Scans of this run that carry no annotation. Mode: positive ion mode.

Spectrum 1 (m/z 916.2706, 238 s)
151.9467 35 / 158.9666 57 / 223.0068 55 / 352.1033 39
358.0703 38 / 381.0089 53 / 385.9980 44 / 427.1271 100
427.2115 55 / 448.1410 44 / 449.1233 37 / 453.9998 37
454.9673 40 / 575.8999 37 / 615.8311 41 / 657.9683 50
677.9547 61 / 682.9677 38 / 759.4893 36 / 789.9733 68
808.4577 43 / 829.9166 39

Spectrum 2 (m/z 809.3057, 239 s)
65.0834 4 / 83.1185 5 / 99.0400 4 / 121.0614 9
134.0706 5 / 135.0421 17 / 144.0536 5 / 197.0976 5
211.0763 7 / 225.1009 8 / 243.1006 100 / 244.1021 15
267.0924 4 / 309.0724 5

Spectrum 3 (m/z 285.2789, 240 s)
98.9754 28 / 107.0508 32 / 108.0526 32 / 109.9832 29
110.9685 35 / 124.9930 33 / 135.0565 27 / 158.9966 40
182.0640 40 / 184.1104 30 / 185.0558 31 / 186.1225 29
191.0910 31 / 226.0994 32 / 241.0853 30 / 242.0969 30
243.1024 100 / 244.1018 27 / 265.0665 28 / 267.1086 29
268.1701 27 / 283.0345 30

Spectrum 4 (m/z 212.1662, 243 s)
89.0285 13 / 98.0952 30 / 109.0084 22 / 109.0640 21
110.0584 16 / 116.1562 15 / 117.0499 15 / 129.0373 13
131.0528 13 / 134.0078 14 / 136.0170 16 / 138.0897 13
138.1224 19 / 150.0217 26 / 150.0294 14 / 151.0343 19
162.8343 14 / 163.0328 28 / 164.0353 13 / 175.0323 15
177.0464 100 / 187.0251 15

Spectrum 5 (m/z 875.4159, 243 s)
449.1960 100 / 450.1987 38 / 451.1917 11

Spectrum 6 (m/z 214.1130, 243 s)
45.0216 18 / 79.8861 18 / 95.0495 21 / 98.0906 18
104.8512 19 / 109.0092 40 / 123.0225 18 / 124.0873 28
134.0046 38 / 135.9995 19 / 136.0220 79 / 148.0211 21
150.0275 20 / 151.0319 16 / 161.0145 27 / 163.0292 56
165.0257 18 / 166.0885 17 / 175.0309 41 / 176.0421 17
177.0490 100 / 205.0638 19

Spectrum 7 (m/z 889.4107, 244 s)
306.2200 5 / 427.0289 4 / 427.2144 100 / 428.2150 28
465.1703 11 / 466.1716 5

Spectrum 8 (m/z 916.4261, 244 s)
169.9610 11 / 199.0527 12 / 206.0834 12 / 218.9148 11
271.7837 12 / 274.1392 21 / 344.9205 12 / 350.1001 13
358.2130 14 / 385.3877 12 / 425.1800 12 / 427.2142 100
427.2998 15 / 428.2208 31 / 433.9542 11 / 449.1918 24
450.1953 25 / 453.9483 11 / 487.1344 17 / 489.1308 54
491.1353 32 / 565.9953 12

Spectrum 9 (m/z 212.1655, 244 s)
97.0730 15 / 103.0371 27 / 106.9979 21 / 108.0843 29
109.0078 35 / 110.0124 20 / 110.0950 19 / 116.0510 16
118.0523 15 / 134.0087 42 / 135.8348 15 / 136.0180 32
136.0735 18 / 138.0918 15 / 150.0168 19 / 151.0302 18
160.0167 15 / 163.0292 38 / 168.9220 16 / 175.0263 17
177.0487 100 / 204.0598 16

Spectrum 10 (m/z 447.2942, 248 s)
130.0678 4 / 155.0682 15 / 199.9578 13 / 202.0997 16
203.0005 10 / 219.0560 14 / 221.1022 18 / 226.9050 13
227.9345 14 / 232.1244 12 / 240.0725 18 / 246.0051 10
269.0049 12 / 291.1750 16 / 313.1925 11 / 323.2233 8
324.2224 11 / 359.2230 8 / 390.9479 10 / 401.0036 7
445.2502 12 / 447.2892 100

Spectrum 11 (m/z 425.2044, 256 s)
95.0541 26 / 120.0800 21 / 132.1464 29 / 134.0085 21
136.0228 27 / 145.0515 28 / 154.0877 55 / 164.0679 49
166.0755 29 / 177.0450 49 / 178.0511 24 / 203.0547 20
205.0705 25 / 205.8408 27 / 206.1122 26 / 235.0571 21
237.9711 21 / 249.1151 25 / 249.1653 22 / 249.9294 26
305.1415 25 / 425.1998 100

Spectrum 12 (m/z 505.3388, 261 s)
167.0827 78 / 175.0375 78 / 181.9562 78 / 186.8835 59
284.9799 57 / 285.8407 69 / 293.1349 59 / 302.1276 57
307.0771 74 / 308.7016 71 / 313.2257 61 / 334.1205 51
374.9759 94 / 383.8265 59 / 387.7593 74 / 402.3564 55
409.2486 82 / 442.1357 61 / 470.0204 86 / 475.2735 57
501.5709 57 / 503.3287 100

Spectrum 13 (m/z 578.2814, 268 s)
49.0684 24 / 152.0717 27 / 164.0711 28 / 177.0460 47
178.9804 27 / 206.1180 91 / 207.1124 33 / 220.0886 24
251.1675 27 / 261.0958 24 / 274.8572 37 / 282.1312 30
286.9254 31 / 287.1479 33 / 295.1969 24 / 364.9461 27
394.8502 31 / 409.0514 29 / 412.8279 26 / 425.2068 25
507.4768 26 / 578.2753 100

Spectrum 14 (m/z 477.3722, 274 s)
56.0067 15 / 150.8983 10 / 220.0472 16 / 220.1298 10
241.0853 12 / 244.9389 17 / 250.1757 100 / 251.1233 10
251.1788 17 / 261.8810 10 / 262.2032 11 / 291.3622 17
292.9203 15 / 307.8698 11 / 317.2329 11 / 323.2237 17
333.8804 12 / 348.8687 11 / 356.7831 12 / 359.2498 19
364.8434 10 / 371.1738 15

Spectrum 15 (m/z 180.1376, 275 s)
126.0455 49 / 127.0541 45 / 127.1675 13 / 132.9622 50
133.9025 39 / 140.0401 36 / 143.1092 34 / 147.0528 41
151.0579 51 / 152.0598 100 / 153.0634 91 / 153.8959 16

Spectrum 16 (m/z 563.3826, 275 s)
238.0356 7 / 250.1875 10 / 254.9733 7 / 255.9914 11
257.7746 11 / 276.1886 11 / 278.3196 10 / 290.1778 9
295.1319 9 / 300.0693 7 / 318.9227 7 / 334.8122 9
335.2166 8 / 361.8539 10 / 368.8768 7 / 377.0485 10
450.4273 13 / 482.3071 8 / 508.6611 8 / 546.4385 8
561.3596 9 / 563.3783 100

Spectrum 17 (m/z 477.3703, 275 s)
197.1619 9 / 207.9134 12 / 213.9431 11 / 226.8873 10
235.1456 8 / 244.0209 10 / 248.9895 10 / 250.0867 9
250.1765 100 / 251.1297 18 / 251.1828 13 / 252.1779 12
274.1483 9 / 289.0736 9 / 301.8095 9 / 312.8771 9
317.0310 8 / 337.0740 11 / 346.1602 10 / 347.1385 9
380.2243 14 / 400.8329 10

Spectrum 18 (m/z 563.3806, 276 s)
132.9873 3 / 133.0862 4 / 193.1275 3 / 211.2180 3
283.3123 3 / 306.0215 3 / 326.8765 3 / 334.3095 3
335.0742 3 / 335.1944 4 / 338.0757 3 / 342.2347 4
377.2183 3 / 391.6883 4 / 409.9976 4 / 418.8914 3
447.2476 4 / 460.9339 5 / 524.9537 3 / 525.0084 4
558.1174 3 / 563.3726 100

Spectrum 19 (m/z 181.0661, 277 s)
98.9885 100 / 105.0694 87 / 114.9494 85 / 134.0983 70
137.0926 92 / 150.0393 98 / 151.0523 77 / 152.0559 92
153.0697 98 / 167.0492 87

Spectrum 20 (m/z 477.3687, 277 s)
127.9519 11 / 149.9998 12 / 153.8933 8 / 154.1230 12
161.0940 11 / 189.0802 5 / 227.1360 6 / 230.2452 12
250.0267 6 / 250.1768 100 / 251.1808 55 / 252.1809 6
253.0920 7 / 262.1516 7 / 272.9301 8 / 279.0171 6
315.8411 7 / 323.1698 10 / 351.1361 6 / 359.9932 10
368.4561 6 / 422.0544 6

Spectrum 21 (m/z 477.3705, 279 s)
107.9679 8 / 108.0816 10 / 115.0627 11 / 153.0527 10
227.9379 10 / 242.3016 7 / 250.1760 100 / 251.1798 30
253.1303 11 / 309.2616 9 / 312.1454 8 / 333.8843 10
386.2756 11 / 469.8179 8 / 474.4020 10 / 475.1436 6
475.2564 11 / 475.2908 8 / 475.3302 11

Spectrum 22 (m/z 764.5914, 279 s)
112.9905 24 / 250.1650 18 / 250.1751 15 / 250.1850 18
288.9417 19 / 328.7183 20 / 335.9641 16 / 363.1462 11
363.4421 29 / 375.1650 21 / 443.0949 16 / 506.5448 12
511.6869 16 / 537.3879 100 / 538.3901 14 / 540.4025 16
553.5056 11 / 635.4001 15 / 645.8076 15 / 672.5061 15
676.8643 14 / 724.6774 12

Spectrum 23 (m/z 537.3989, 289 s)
98.1034 32 / 125.9896 27 / 154.9941 41 / 170.0571 22
191.0614 29 / 203.1028 14 / 203.8665 27 / 221.8726 24
255.8512 33 / 280.8888 39 / 299.9382 18 / 315.1978 29
321.1194 30 / 350.8827 30 / 376.2565 19 / 419.8984 32
434.8006 33 / 444.8937 16 / 460.7931 20 / 493.2744 20
535.3613 26 / 537.3969 100

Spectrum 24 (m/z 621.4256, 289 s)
107.9637 71 / 197.1143 83 / 236.9314 76 / 246.9521 67
257.1166 64 / 295.1831 81 / 298.9394 62 / 304.0437 95
309.8216 53 / 318.3328 86 / 329.2415 55 / 339.4056 78
351.9162 60 / 389.8668 62 / 431.8010 83 / 451.9872 79
454.9711 52 / 458.4078 67 / 509.7523 100 / 510.9214 62
537.4014 55 / 566.1730 64

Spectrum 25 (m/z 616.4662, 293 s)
104.9939 61 / 117.0868 56 / 126.8982 56 / 158.9037 81
247.0396 75 / 271.1606 56 / 283.8954 61 / 285.1040 59
338.0061 66 / 344.8761 59 / 351.9570 58 / 353.4297 59
362.0958 95 / 402.7714 54 / 407.2054 58 / 423.8636 100
427.1768 58 / 447.9760 54 / 460.8098 58 / 481.7997 64
511.7537 76 / 608.7382 53

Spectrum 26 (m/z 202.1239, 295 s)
118.0646 38 / 120.9497 38 / 131.9726 28 / 134.0961 100
135.1005 31 / 140.0377 36 / 142.1039 31 / 142.9236 39
145.0755 26 / 146.0962 38 / 147.0963 25 / 154.0515 40
170.0779 38 / 172.1060 11 / 177.0525 31 / 196.9161 10
196.9440 37

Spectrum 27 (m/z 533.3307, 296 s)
112.1290 36 / 141.9260 42 / 143.9868 46 / 155.0686 57
177.0208 39 / 194.0349 100 / 196.0346 40 / 197.1565 35
202.0181 36 / 206.0237 35 / 297.1666 43 / 297.7536 43
317.1340 39 / 328.1917 38 / 353.1497 39 / 356.0920 50
358.1080 44 / 426.8156 36 / 472.1938 37 / 487.3159 38
531.3413 39 / 533.3379 76

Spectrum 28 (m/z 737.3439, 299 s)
152.9320 13 / 194.2080 17 / 221.9083 13 / 227.0403 14
255.1801 13 / 267.2064 13 / 326.2690 18 / 349.0971 14
365.1060 13 / 374.1135 19 / 376.1121 47 / 378.8054 13
392.1266 100 / 393.1336 32 / 394.1290 54 / 400.1338 38
401.1488 22 / 402.1351 34 / 403.1196 17 / 431.2804 17
472.3624 20 / 585.2755 13

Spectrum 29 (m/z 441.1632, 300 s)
143.0807 22 / 157.9394 19 / 161.0992 21 / 190.1273 21
192.0119 20 / 264.1213 25 / 280.2722 22 / 282.9041 20
292.7434 22 / 314.0648 19 / 330.0801 21 / 344.1020 22
347.1066 21 / 354.0849 32 / 356.0807 32 / 358.1042 22
365.1193 40 / 374.1166 44 / 377.1232 37 / 392.1301 100
393.1309 23 / 394.1275 33

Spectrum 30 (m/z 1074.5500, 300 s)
49.0796 19 / 154.0950 36 / 326.3481 21 / 371.0782 24
374.1159 22 / 375.1237 35 / 376.1135 33 / 392.1260 100
392.1537 36 / 393.1358 18 / 400.1303 61 / 401.1313 30
402.1310 58 / 507.4321 19 / 538.4194 25 / 556.0887 21
640.9056 21 / 694.0129 22 / 737.3394 47 / 738.3459 36
739.3198 56 / 741.3438 18

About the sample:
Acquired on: maXis
Preparation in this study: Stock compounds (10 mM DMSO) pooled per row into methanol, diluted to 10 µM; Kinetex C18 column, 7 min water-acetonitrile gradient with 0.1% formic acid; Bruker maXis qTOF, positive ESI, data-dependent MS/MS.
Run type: standard
Dose: 10 µM
Extract: methanol
Title: NIH Pharmacologically Active Library
Repository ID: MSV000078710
